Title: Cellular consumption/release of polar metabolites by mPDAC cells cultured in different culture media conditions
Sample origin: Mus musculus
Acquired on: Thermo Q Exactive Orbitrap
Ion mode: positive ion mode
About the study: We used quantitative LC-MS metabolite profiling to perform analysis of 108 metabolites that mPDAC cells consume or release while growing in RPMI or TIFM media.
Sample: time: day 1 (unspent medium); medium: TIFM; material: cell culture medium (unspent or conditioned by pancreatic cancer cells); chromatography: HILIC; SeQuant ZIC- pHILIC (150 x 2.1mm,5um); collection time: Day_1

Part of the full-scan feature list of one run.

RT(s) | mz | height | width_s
509 | 90.043 | 1.9e5 | 12
509 | 97.534 | 1.9e5 | 8
509 | 75.486 | 1.8e5 | 14
509 | 91.725 | 1.8e5 | 11
509 | 70.637 | 1.7e5 | 12
510 | 148.043 | 4.9e5 | 12
510 | 223.158 | 4.6e5 | 19
510 | 541.360 | 3.3e5 | 13
510 | 245.196 | 3.2e5 | 14
510 | 271.362 | 3.1e5 | 15
510 | 221.040 | 2.8e5 | 12
510 | 287.218 | 2.7e5 | 17
510 | 469.815 | 2.7e5 | 18
510 | 437.023 | 2.5e5 | 14
510 | 73.611 | 2.2e5 | 13
510 | 130.864 | 1.9e5 | 17
510 | 117.451 | 1.8e5 | 13
510 | 87.603 | 1.7e5 | 14
510 | 78.099 | 1.7e5 | 7
511 | 638.104 | 5.6e5 | 6
511 | 184.731 | 3.0e5 | 17
511 | 144.157 | 2.8e5 | 11
511 | 74.201 | 2.3e5 | 11
511 | 143.323 | 2.1e5 | 12
511 | 89.217 | 2.1e5 | 12
511 | 80.151 | 1.7e5 | 15
512 | 105.074 | 8.4e5 | 49
512 | 159.521 | 7.7e5 | 8
512 | 148.097 | 5.5e5 | 99
512 | 424.007 | 4.9e5 | 17
512 | 216.327 | 3.2e5 | 14
512 | 90.092 | 3.0e5 | 11
512 | 163.054 | 2.8e5 | 20
512 | 150.226 | 2.6e5 | 8
512 | 391.285 | 2.0e5 | 32
513 | 355.369 | 3.8e5 | 51
513 | 162.061 | 3.6e5 | 7
513 | 185.093 | 2.7e5 | 38
513 | 159.578 | 2.6e5 | 6
513 | 188.451 | 2.1e5 | 6
514 | 86.060 | 4.4e5 | 49
514 | 335.018 | 2.7e5 | 7
514 | 129.103 | 1.4e5 | 12
514 | 173.092 | 1.4e5 | 11
516 | 180.160 | 2.3e5 | 47
516 | 753.797 | 2.1e5 | 8
516 | 129.066 | 1.8e5 | 5
516 | 164.092 | 1.7e5 | 6
516 | 315.159 | 1.4e5 | 14
516 | 433.242 | 1.2e5 | 44
516 | 136.097 | 1.1e5 | 7
517 | 128.954 | 4.4e5 | 33
517 | 638.092 | 2.3e5 | 11
517 | 85.028 | 1.6e5 | 7
517 | 169.136 | 1.6e5 | 6
517 | 240.176 | 1.6e5 | 7
517 | 159.524 | 1.4e5 | 8
517 | 159.463 | 1.3e5 | 5
518 | 448.195 | 4.6e5 | 10
518 | 180.116 | 4.2e5 | 13
518 | 193.134 | 2.3e5 | 42
518 | 243.110 | 1.7e5 | 16
518 | 226.181 | 1.4e5 | 28
518 | 322.911 | 1.2e5 | 18
519 | 173.066 | 8.9e5 | 12
519 | 372.292 | 2.7e5 | 13
519 | 104.067 | 1.6e5 | 7
519 | 299.204 | 1.2e5 | 5
519 | 348.179 | 1.1e5 | 10
519 | 246.243 | 1.1e5 | 24
519 | 170.129 | 1.0e5 | 8
519 | 128.071 | 9.3e4 | 6
519 | 362.026 | 8.2e4 | 12
519 | 76.031 | 7.3e4 | 11
520 | 193.053 | 8.1e5 | 12
520 | 170.067 | 6.6e5 | 11
520 | 149.027 | 4.8e5 | 12
520 | 280.166 | 1.9e5 | 42
520 | 285.225 | 1.8e5 | 10
520 | 261.139 | 1.6e5 | 17
520 | 185.129 | 1.6e5 | 17
520 | 104.074 | 1.5e5 | 8
520 | 217.119 | 7.6e4 | 18
520 | 195.048 | 6.9e4 | 8
520 | 130.062 | 5.8e4 | 10
522 | 154.044 | 1.0e6 | 13
522 | 254.163 | 7.7e5 | 13
522 | 188.036 | 4.5e5 | 13
522 | 252.140 | 2.9e5 | 17
522 | 201.088 | 1.4e5 | 25
522 | 84.064 | 9.0e4 | 24
522 | 250.988 | 8.8e4 | 6
522 | 226.108 | 8.3e4 | 26
522 | 161.097 | 8.0e4 | 24
522 | 189.149 | 7.6e4 | 17
522 | 150.059 | 7.5e4 | 20
522 | 182.049 | 6.2e4 | 11
522 | 392.288 | 5.7e4 | 25
522 | 340.349 | 5.6e4 | 24
522 | 283.052 | 4.6e4 | 13
